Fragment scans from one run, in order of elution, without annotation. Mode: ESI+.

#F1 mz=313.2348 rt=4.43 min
297.2351,43%|296.2317,41%|295.2305,100%|277.2126,33%|262.1072,22%|241.1992,56%|235.1642,21%|233.0835,48%|223.1631,35%|218.8835,39%|195.1723,30%|195.1434,32%|173.1142,46%|153.0880,46%|149.1364,32%|149.0611,38%|137.1278,35%|97.0665,36%

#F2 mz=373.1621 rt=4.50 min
355.1030,22%|339.2754,18%|323.1274,41%|298.1752,26%|238.0603,23%|195.0936,20%|194.0924,28%|193.0847,100%|192.1364,22%|190.0944,20%|179.0710,18%|177.0488,27%|176.0819,21%|167.0700,22%|162.0688,25%|147.0423,22%|103.0557,30%|88.0231,19%

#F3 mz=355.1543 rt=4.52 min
355.1507,32%|353.2398,74%|336.2393,29%|324.1300,42%|323.8730,14%|323.1252,100%|315.0644,18%|287.1193,17%|205.0901,32%|193.0866,51%|180.0933,36%|179.1075,36%|177.0911,31%|162.0765,28%|133.0681,48%|127.0087,36%|111.1189,37%|102.0632,49%

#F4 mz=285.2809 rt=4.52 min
285.2834,100%|268.2357,29%|266.1753,43%|201.0502,55%|177.1282,42%|120.0513,50%|111.1189,46%

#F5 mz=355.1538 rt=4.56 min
353.2260,28%|328.1594,40%|327.1589,43%|324.1275,34%|323.1329,72%|286.1236,25%|257.1554,31%|251.1117,45%|238.0913,26%|195.0910,44%|193.1217,55%|193.0826,100%|178.0941,48%|177.0940,37%|177.0543,40%|162.0665,39%|151.0706,39%|121.0665,40%

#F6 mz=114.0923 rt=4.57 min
114.0909,100%|97.0295,23%

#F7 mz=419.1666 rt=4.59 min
419.1614,68%|417.1882,28%|328.1305,31%|276.9767,26%|274.1781,38%|211.1329,32%|209.0754,27%|208.0734,50%|207.0639,41%|194.0879,27%|193.0842,100%|190.0973,32%|181.0471,36%|161.0557,33%|154.0589,29%|151.0730,32%|148.0509,40%|145.0618,25%

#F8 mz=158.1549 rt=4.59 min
158.1560,100%|141.0930,22%|102.0937,29%|97.0627,21%|95.0849,26%

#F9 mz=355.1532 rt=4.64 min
355.1544,41%|353.3370,35%|353.2308,68%|339.1729,32%|327.1478,27%|323.1240,100%|267.0063,27%|255.1012,32%|233.1596,27%|197.1315,43%|194.0869,33%|193.0883,54%|178.0979,31%|177.0858,43%|165.0895,26%|163.0789,34%|162.0688,30%|137.0628,31%

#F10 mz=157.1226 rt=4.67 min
157.1264,97%|101.0954,66%|101.0035,100%

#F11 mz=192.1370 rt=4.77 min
192.1398,100%|168.9770,64%|158.0348,34%|133.1003,43%|133.0659,58%|131.0896,52%|119.0517,48%

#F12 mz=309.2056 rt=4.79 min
307.2968,26%|299.1134,27%|291.1975,100%|261.1847,26%|250.2177,26%|249.1873,28%|227.1759,27%|217.1578,41%|212.1699,29%|195.1021,33%|193.1216,25%|175.1100,25%|165.1331,27%|161.0965,27%|155.1119,31%|149.0929,53%|117.0621,24%|95.0500,31%

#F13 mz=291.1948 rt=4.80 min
291.1932,100%|275.2127,19%|274.1929,23%|273.1826,16%|271.1710,14%|249.1810,13%|249.1496,15%|245.2176,12%|236.2572,12%|177.0516,20%|176.1295,19%|170.0824,24%|141.9515,22%|139.0390,23%|119.0862,22%|117.0750,22%|107.0864,24%|85.0990,19%

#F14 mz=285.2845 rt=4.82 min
285.2849,100%|265.2584,28%|253.0876,33%|249.1842,31%|241.2304,31%|240.2359,36%|240.0770,29%|233.0687,28%|231.1424,37%|230.0043,25%|213.1569,30%|209.1588,33%|207.1309,32%|196.0641,34%|193.1603,26%|189.1241,23%|183.1047,41%|139.0718,36%

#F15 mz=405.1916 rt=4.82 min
386.3312,56%|347.1759,94%|339.0926,76%|279.1979,53%|262.0626,53%|251.2030,85%|251.1229,100%|209.0926,76%|202.1060,52%|201.0899,55%|199.0736,70%|195.0965,54%|191.0689,62%|184.1014,64%|179.1129,63%|178.0609,57%|167.0748,55%|131.0873,71%

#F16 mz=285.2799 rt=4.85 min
285.2817,100%|283.0511,32%|269.2396,37%|267.1832,26%|263.0772,30%|249.1809,34%|248.1683,35%|241.0945,41%|240.2305,70%|225.0593,21%|217.0464,29%|211.1357,22%|205.2012,34%|139.1116,22%|136.9255,29%|113.0595,42%|96.0138,48%|89.0595,33%

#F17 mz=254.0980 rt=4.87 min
254.0995,100%|247.1015,45%|243.1454,39%|243.0710,50%|237.1288,28%|195.1262,53%|195.0964,45%|194.0759,33%|193.1215,17%|172.1680,16%|172.0979,93%|134.9645,28%|129.0264,43%|99.1202,28%|87.0522,15%

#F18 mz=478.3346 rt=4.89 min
478.3388,100%|451.1873,14%|358.2982,14%|340.2867,13%|317.2874,17%|316.2847,21%|309.1114,12%|301.0658,13%|298.2776,29%|290.0777,13%|280.2687,15%|262.2534,15%|261.1009,14%|224.1176,12%|191.0686,12%|179.1766,14%|169.1604,13%|108.0885,13%

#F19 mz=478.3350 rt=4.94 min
478.3343,100%|408.7319,25%|384.1767,21%|371.1533,23%|316.2826,54%|307.0490,21%|298.2720,25%|281.2753,22%|280.2629,24%|278.0493,22%|271.0870,29%|270.2776,23%|256.0709,32%|248.1179,33%|210.1199,24%|206.1161,21%|204.0833,25%|177.9890,22%

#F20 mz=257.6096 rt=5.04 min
252.0040,18%|246.1008,100%|245.0775,13%|239.0845,25%|237.0959,45%|236.0389,19%|231.0780,20%|230.0564,43%|222.0743,21%|221.0540,12%|216.0544,20%|215.0302,14%|213.0639,13%|207.0498,16%|193.0970,25%|193.0498,12%|190.0480,14%|118.0437,13%

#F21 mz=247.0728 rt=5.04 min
239.0915,54%|237.1004,43%|236.0434,26%|231.0768,100%|224.0643,29%|222.0705,55%|216.0518,58%|215.0641,27%|213.0686,51%|207.0481,25%|206.1050,25%|203.0426,24%|198.0471,26%|193.0526,30%|187.0479,27%|179.0571,30%|172.0974,43%|160.9901,31%

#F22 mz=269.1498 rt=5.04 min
254.0437,4%|247.1040,7%|246.1011,37%|239.0922,6%|237.0958,29%|231.0808,27%|222.0742,7%|215.0639,4%|210.1236,15%|209.1182,100%|194.0930,8%|185.9982,6%|178.0975,6%|178.0450,4%|177.0900,4%|169.0795,8%|168.0780,61%|153.0551,6%

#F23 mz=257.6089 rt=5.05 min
251.1020,15%|248.0274,15%|246.1009,100%|245.0772,17%|237.2145,15%|234.9754,15%|231.0753,29%|230.9791,15%|224.0745,15%|222.0742,16%|215.0302,18%|198.0454,20%|193.0839,15%|193.0470,15%|187.1484,15%|184.0527,15%|168.0118,15%|164.0363,19%

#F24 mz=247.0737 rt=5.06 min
242.8386,34%|239.0942,60%|237.1867,38%|237.0956,100%|231.0989,36%|231.0763,77%|231.0425,35%|223.0357,31%|222.0985,37%|222.0674,35%|216.0531,45%|213.0697,55%|202.0624,49%|201.9986,40%|193.0912,56%|193.0510,31%|159.0887,35%|133.0684,33%

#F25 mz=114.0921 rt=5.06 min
114.0915,100%|96.0800,8%

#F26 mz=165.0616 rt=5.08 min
163.0625,41%|157.0690,73%|155.0521,100%|147.0540,55%|145.0377,65%|141.9822,67%|136.0267,50%|131.0667,60%|130.8438,27%|124.9891,44%|124.0861,55%|119.0254,49%|109.0663,48%|109.0144,62%

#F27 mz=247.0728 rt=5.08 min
239.0930,71%|237.0901,43%|231.0966,46%|231.0780,48%|230.1881,41%|222.0740,100%|218.0220,42%|216.0575,49%|212.1826,54%|208.1162,46%|208.0732,50%|207.0507,45%|200.0367,42%|199.0538,50%|198.0397,88%|183.0184,41%|178.0369,44%|109.0227,43%

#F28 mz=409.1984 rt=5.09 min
407.2520,100%|393.3059,33%|364.2118,41%|313.1512,43%|307.1642,33%|305.0702,38%|232.1000,41%|231.0993,62%|212.0176,43%|203.1833,38%|193.0773,34%|181.0604,33%|175.1414,35%|147.0655,34%|121.0414,83%|119.0883,32%|111.0811,38%|107.0884,32%

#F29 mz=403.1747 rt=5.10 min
401.2329,15%|332.1395,12%|317.1213,11%|231.1088,12%|226.0742,12%|208.1132,12%|195.0963,24%|194.0925,19%|193.0864,100%|192.0840,11%|178.0712,11%|171.1416,10%|168.0739,15%|165.0920,10%|165.0510,36%|147.1257,14%|147.0461,10%|137.0630,13%

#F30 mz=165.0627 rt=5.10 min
155.0491,100%|150.0068,50%|146.0401,45%|145.0294,43%|144.0004,50%|139.0294,44%|138.1307,11%|138.0513,54%|136.0289,53%|134.9436,34%|133.0680,46%|131.0484,29%|123.9776,19%|120.0752,56%|119.0535,31%|118.0448,57%|109.1036,47%|98.9718,34%

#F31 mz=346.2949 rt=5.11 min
346.2979,73%|344.3659,37%|319.1461,33%|287.0551,46%|275.1628,25%|273.1877,27%|259.1161,25%|240.0797,40%|235.0240,30%|228.2003,43%|227.2016,100%|205.1213,27%|194.0868,29%|169.1298,26%|138.0653,26%|136.0715,41%|133.0634,30%|120.0883,27%

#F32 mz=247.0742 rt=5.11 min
239.0961,41%|237.0962,37%|235.0276,40%|231.0759,47%|230.0854,36%|224.9070,36%|224.0670,100%|222.2139,42%|222.0745,72%|220.0322,33%|216.0595,85%|207.0465,77%|205.0216,45%|203.0622,40%|193.0834,83%|192.0100,41%|190.1025,34%|176.0053,36%

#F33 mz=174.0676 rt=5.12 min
172.0662,23%|166.0385,20%|165.0614,19%|164.0532,18%|163.0354,24%|161.0580,24%|155.0476,100%|152.0199,21%|148.0362,23%|146.0426,40%|145.0359,26%|137.0340,36%|130.0286,18%|127.0220,27%|124.0329,20%|118.0160,36%|109.0974,18%|109.0131,21%

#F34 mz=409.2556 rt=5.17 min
409.2524,100%|407.2545,14%|399.7306,12%|389.3296,11%|385.2118,14%|332.9987,17%|319.1318,13%|280.0918,13%|273.1745,12%|270.0456,11%|249.0425,11%|231.0961,22%|213.1102,11%|205.2009,12%|187.0775,12%|149.1398,14%|138.0956,11%|123.0782,14%

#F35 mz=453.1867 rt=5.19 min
453.1885,100%|451.3210,19%|437.3489,8%|424.6517,8%|419.3303,11%|356.2277,8%|311.2086,8%|305.1279,8%|259.1674,13%|253.1987,8%|245.0835,9%|245.0057,8%|241.1962,10%|225.1217,10%|215.1758,11%|147.1136,9%|132.0997,13%|111.0832,8%

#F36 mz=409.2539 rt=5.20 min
409.2560,100%|399.6711,17%|397.2147,20%|392.2813,16%|350.0894,21%|349.2009,16%|326.9571,17%|312.0789,16%|311.0788,19%|255.0933,24%|254.1955,21%|233.0502,18%|231.1088,21%|188.1205,16%|143.0977,19%|109.0995,18%|107.0842,19%|101.0593,16%

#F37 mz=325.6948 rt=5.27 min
317.1922,28%|315.1949,57%|314.6894,95%|314.1848,100%|302.6769,71%|291.2030,25%|291.1453,25%|285.2777,31%|264.1595,27%|255.1464,50%|234.1545,25%|233.1519,29%|224.1489,44%|220.1030,25%|201.1613,32%|183.1394,25%|149.0733,26%|97.9922,26%

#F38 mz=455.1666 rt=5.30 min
455.1664,100%|453.3342,32%|409.3445,4%|407.3291,12%|249.1095,7%|235.1706,9%|219.1717,6%|217.0796,4%|216.0765,34%|215.1790,5%|202.1651,3%|201.1625,4%|201.0512,4%|189.1646,12%|187.1484,3%|159.1194,4%|133.1035,4%|119.0873,7%

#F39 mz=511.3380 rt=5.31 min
511.3341,100%|419.2041,31%|409.2225,36%|398.1701,36%|377.7317,32%|321.1416,32%|310.2378,31%|310.1573,30%|309.1567,34%|303.1721,37%|303.1510,34%|267.1718,35%|232.1315,33%|231.1058,35%|191.0219,43%|114.0954,32%|112.0891,35%|83.0519,31%

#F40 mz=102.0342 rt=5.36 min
99.5310,84%|90.5276,79%|88.5255,32%|88.4843,6%|88.0244,100%|81.5219,59%|79.0178,78%

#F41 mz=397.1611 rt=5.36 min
397.1606,100%|377.0169,25%|333.1328,26%|322.1433,25%|300.2968,24%|243.2133,30%|231.0763,24%|224.0684,32%|213.0869,25%|207.1391,25%|205.1297,25%|201.0584,25%|174.0746,34%|167.0764,54%|163.0420,24%|161.0579,25%|105.0714,33%|91.0554,32%

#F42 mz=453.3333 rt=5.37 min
453.3362,100%|451.2545,29%|435.3242,23%|420.7643,26%|408.3406,28%|407.3304,42%|364.1431,27%|349.2118,21%|249.1110,21%|239.1471,28%|218.1517,25%|201.1667,30%|201.0077,28%|189.1700,34%|173.1317,29%|126.1362,21%|121.0728,21%|97.0665,22%

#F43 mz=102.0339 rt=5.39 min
88.0249,57%|79.0185,100%|78.0511,39%

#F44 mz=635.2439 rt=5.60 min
635.2418,100%|633.4011,29%|633.2278,70%|633.0266,19%|524.3190,18%|370.8854,18%|367.2075,18%|342.1780,17%|337.1243,19%|325.2079,22%|307.1479,23%|267.1589,19%|232.0678,71%|217.0858,24%|216.0759,96%|180.1119,21%|143.0121,41%|95.0480,22%

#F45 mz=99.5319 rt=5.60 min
99.5343,100%|97.0313,69%

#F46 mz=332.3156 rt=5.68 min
332.3156,100%|321.0635,26%|313.1917,20%|297.2492,33%|295.1784,22%|277.2180,25%|263.0256,21%|239.1198,31%|231.2105,21%|216.0400,20%|179.1102,20%|169.1062,22%|151.0934,31%|149.0613,33%|137.1303,22%|122.0806,32%|121.1058,20%|113.0552,22%

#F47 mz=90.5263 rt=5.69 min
88.0661,11%|88.0236,43%|79.0184,100%

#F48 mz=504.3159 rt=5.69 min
448.7037,44%|438.1721,41%|403.1726,38%|399.1747,36%|392.6715,36%|391.6518,40%|391.2585,39%|343.2658,62%|342.2624,100%|281.1844,36%|254.1037,40%|249.1934,38%|210.1143,36%|205.0503,37%|179.1847,41%|168.0737,36%|98.9837,37%|90.0529,38%

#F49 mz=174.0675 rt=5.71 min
174.0656,69%|164.0479,79%|163.0371,94%|155.1093,66%|155.0524,72%|150.0134,100%|149.0928,63%|146.0378,53%|134.9806,58%|134.0883,59%|134.0077,65%|133.1002,55%|128.9876,79%|127.0236,97%|119.0124,91%|118.0190,80%|112.0176,56%|88.0586,63%

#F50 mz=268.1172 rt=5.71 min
268.1140,100%|249.1880,20%|247.1276,20%|247.1095,20%|211.1010,23%|210.1206,22%|209.1140,90%|189.1609,19%|186.1111,32%|168.0761,20%|167.0751,20%|163.0777,22%|156.1460,18%|151.1095,18%|111.0749,20%|97.1058,20%|95.0868,37%|85.1026,22%

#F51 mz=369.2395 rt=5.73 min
369.2381,95%|367.2039,21%|294.2542,11%|255.0882,12%|251.2658,11%|241.1247,12%|237.1104,12%|232.1165,13%|223.0921,11%|187.0364,100%|185.1277,13%|169.1631,14%|125.0802,12%|124.1229,12%|113.1313,17%|98.9845,27%|93.0717,12%|85.1038,12%

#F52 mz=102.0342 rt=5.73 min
91.0290,44%|88.0246,100%|84.9615,41%|82.0240,46%|79.0172,84%

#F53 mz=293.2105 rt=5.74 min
293.2072,100%|282.1820,13%|281.1511,10%|277.2181,19%|275.1993,10%|268.0622,10%|242.2039,11%|223.1317,12%|216.0838,13%|209.1126,11%|161.0455,11%|151.0777,11%|137.0977,12%|136.9348,14%|125.1358,10%|125.0958,12%|99.0846,10%|84.0240,12%

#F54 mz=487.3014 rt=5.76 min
487.3025,100%|485.2477,9%|449.3017,8%|399.1269,9%|370.2234,10%|319.1123,25%|279.1958,9%|247.1732,10%|231.0605,10%|218.0227,9%|177.1107,9%|173.0063,9%|169.0267,24%|162.9863,10%|124.9994,19%|109.0683,10%|107.0370,10%|99.0806,8%

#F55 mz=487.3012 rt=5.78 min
487.3012,100%|485.2969,7%|485.2858,4%|375.7637,5%|323.0898,5%|320.1306,4%|319.1169,9%|301.1861,4%|279.1610,4%|213.0470,4%|212.0957,4%|171.1260,4%|169.0262,4%|161.0984,4%|141.1330,4%|133.0905,4%|125.0019,13%|89.0594,4%

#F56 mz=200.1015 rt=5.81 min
200.0999,28%|198.0983,26%|186.0900,100%|183.0024,17%|181.0872,18%|177.0878,69%|168.0866,18%|167.1086,18%|159.0712,22%|156.0840,25%|150.0679,17%|145.1024,16%|136.0731,18%|130.1239,19%|129.0670,21%|107.0555,21%|102.0893,18%|88.0754,20%

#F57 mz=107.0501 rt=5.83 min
107.0490,100%|103.7896,13%|87.6356,12%

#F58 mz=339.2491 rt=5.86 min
339.2459,100%|337.1050,33%|324.0340,25%|322.1793,25%|320.2481,29%|275.1102,26%|265.7473,31%|265.1448,26%|212.1594,27%|194.1007,24%|179.1101,33%|163.1539,33%|153.1324,29%|136.0707,31%|135.1169,30%|125.1336,26%|121.1057,38%|111.1209,28%

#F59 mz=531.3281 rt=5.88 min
531.3290,100%|529.6633,7%|529.3503,37%|499.5184,6%|430.3118,6%|429.3206,11%|363.1414,14%|323.1042,6%|240.9956,6%|239.1197,6%|213.2235,6%|213.0536,14%|177.1069,6%|169.0288,14%|125.0004,9%|98.9856,7%|89.0595,9%|84.9505,6%

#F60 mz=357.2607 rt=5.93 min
357.2616,100%|355.2812,7%|338.2780,4%|333.7248,5%|332.1981,5%|315.1692,4%|293.1876,4%|291.2097,4%|269.0045,4%|218.1959,5%|203.1132,4%|190.1629,4%|179.1473,4%|151.1486,4%|146.0594,5%|139.1209,5%|109.1038,4%|105.0725,4%

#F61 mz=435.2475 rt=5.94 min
435.2453,100%|423.1782,7%|419.3548,5%|405.1626,14%|387.1464,6%|376.2032,7%|369.1404,10%|356.2856,7%|355.2806,22%|352.1262,5%|351.1279,5%|330.2871,5%|231.1028,7%|209.1189,5%|194.0868,5%|186.1081,6%|120.9666,6%|95.0887,5%

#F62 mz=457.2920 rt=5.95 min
457.2921,100%|455.2776,2%|455.1952,2%|412.2054,3%|276.0928,2%|275.0886,20%|271.2599,3%|257.0767,3%|231.0637,3%|227.1696,2%|213.0529,6%|187.0382,2%|177.1111,7%|169.0257,10%|133.0859,8%|124.9999,13%|109.1037,2%|83.0863,2%

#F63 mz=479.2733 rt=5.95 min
479.2722,100%|477.3665,3%|456.1883,5%|410.1792,6%|405.1647,5%|401.3209,4%|400.3097,8%|399.3057,40%|387.1544,6%|381.3016,5%|369.1443,6%|351.1338,6%|307.1536,3%|279.2043,3%|279.0588,5%|221.1365,3%|215.1241,4%|99.0410,3%

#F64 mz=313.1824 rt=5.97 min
313.1842,100%|311.1735,22%|295.1902,29%|277.2245,21%|268.3039,28%|241.1653,23%|233.1959,22%|159.0083,41%|149.0637,26%|139.1466,22%|131.0849,22%|125.0957,24%|113.0615,22%|107.0863,22%|105.0735,25%|95.0867,27%|85.1008,21%|83.0881,26%

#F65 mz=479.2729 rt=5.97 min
479.2736,100%|477.2974,4%|461.3021,4%|428.1788,7%|410.1694,4%|407.1649,4%|405.1625,8%|401.3120,4%|400.3094,13%|399.3072,42%|387.1520,9%|381.2916,4%|373.1323,3%|369.1412,6%|351.1292,7%|279.0571,6%|207.1793,4%|167.1496,4%

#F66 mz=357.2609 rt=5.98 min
357.2613,100%|355.2771,5%|340.3160,4%|340.2853,4%|332.1919,7%|331.2054,3%|315.1810,9%|314.1825,5%|297.2957,3%|296.2900,13%|262.2554,7%|249.0991,5%|187.1466,4%|177.1360,4%|137.1351,4%|125.0001,4%|123.0606,3%|91.0536,4%

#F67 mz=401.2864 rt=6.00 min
401.2859,80%|399.3544,16%|399.3118,6%|379.1510,4%|373.8546,5%|370.1391,4%|360.1557,4%|346.1575,5%|326.1093,4%|297.2965,14%|296.2940,100%|273.2422,4%|248.1180,4%|215.1174,4%|207.0706,4%|165.1635,4%|133.0886,4%|124.9979,4%

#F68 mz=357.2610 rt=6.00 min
357.2594,100%|355.2780,15%|333.2891,8%|333.2455,8%|315.1948,9%|314.1881,8%|313.1721,10%|296.2941,10%|259.1097,7%|221.1098,8%|209.1252,10%|185.0248,8%|150.0726,8%|147.1161,8%|138.1354,8%|136.1194,9%|105.0715,7%|93.0698,8%

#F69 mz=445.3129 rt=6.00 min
445.3129,100%|443.7562,6%|443.3291,15%|443.2809,10%|409.3311,6%|341.2812,7%|263.0995,6%|246.1397,5%|236.0889,7%|224.1027,10%|210.1228,5%|207.1679,5%|203.1812,5%|194.1034,7%|192.1115,5%|191.1719,6%|169.1940,6%|133.1001,7%

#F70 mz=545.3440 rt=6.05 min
545.3472,100%|539.2551,4%|515.5655,4%|487.2951,8%|444.3445,8%|443.3318,8%|363.1374,13%|319.1166,5%|318.2327,5%|275.0880,5%|254.1028,6%|238.2321,4%|193.1214,4%|179.1261,4%|169.0262,18%|133.0847,5%|125.0004,24%|113.1292,6%

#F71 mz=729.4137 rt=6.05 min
729.4157,100%|667.9490,7%|651.4506,7%|650.4577,8%|650.4410,10%|649.4430,35%|644.2000,7%|632.4516,9%|632.4066,7%|631.4393,8%|588.4125,7%|501.2527,15%|439.1754,10%|380.1350,7%|343.2086,6%|225.0681,7%|203.1132,7%|117.0813,9%

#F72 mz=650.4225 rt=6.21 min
648.4333,29%|647.4321,23%|636.4135,4%|635.4016,6%|634.3996,26%|633.3975,100%|575.4105,8%|513.3829,3%|451.1971,4%|319.1081,4%|315.2889,6%|301.1044,5%|275.0851,4%|213.0505,9%|187.0338,4%|169.0282,8%|127.1459,4%|125.0001,14%

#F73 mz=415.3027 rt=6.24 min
415.3036,100%|413.2928,2%|413.2660,1%|413.2025,2%|406.2720,2%|355.3352,1%|354.3441,2%|325.1449,2%|310.2764,2%|309.2793,8%|232.1315,2%|231.0697,2%|150.1089,2%|133.0856,2%|132.1037,8%|125.0009,3%|89.0571,2%|85.1027,3%

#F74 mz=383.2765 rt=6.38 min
383.2775,100%|381.3080,1%|367.1769,1%|358.7196,1%|321.2805,1%|275.2024,1%|255.1345,1%|233.0653,1%|191.1098,1%|188.1040,1%|173.0675,1%|166.0922,1%|133.0886,2%|124.9976,2%|111.1167,1%|98.9836,1%|89.0585,2%|85.1026,1%

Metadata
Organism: Homo sapiens
Acquired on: maXis
Preparation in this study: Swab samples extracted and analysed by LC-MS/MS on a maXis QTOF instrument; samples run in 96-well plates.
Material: skin of right hand
Project: Amazon skin and environmental samples
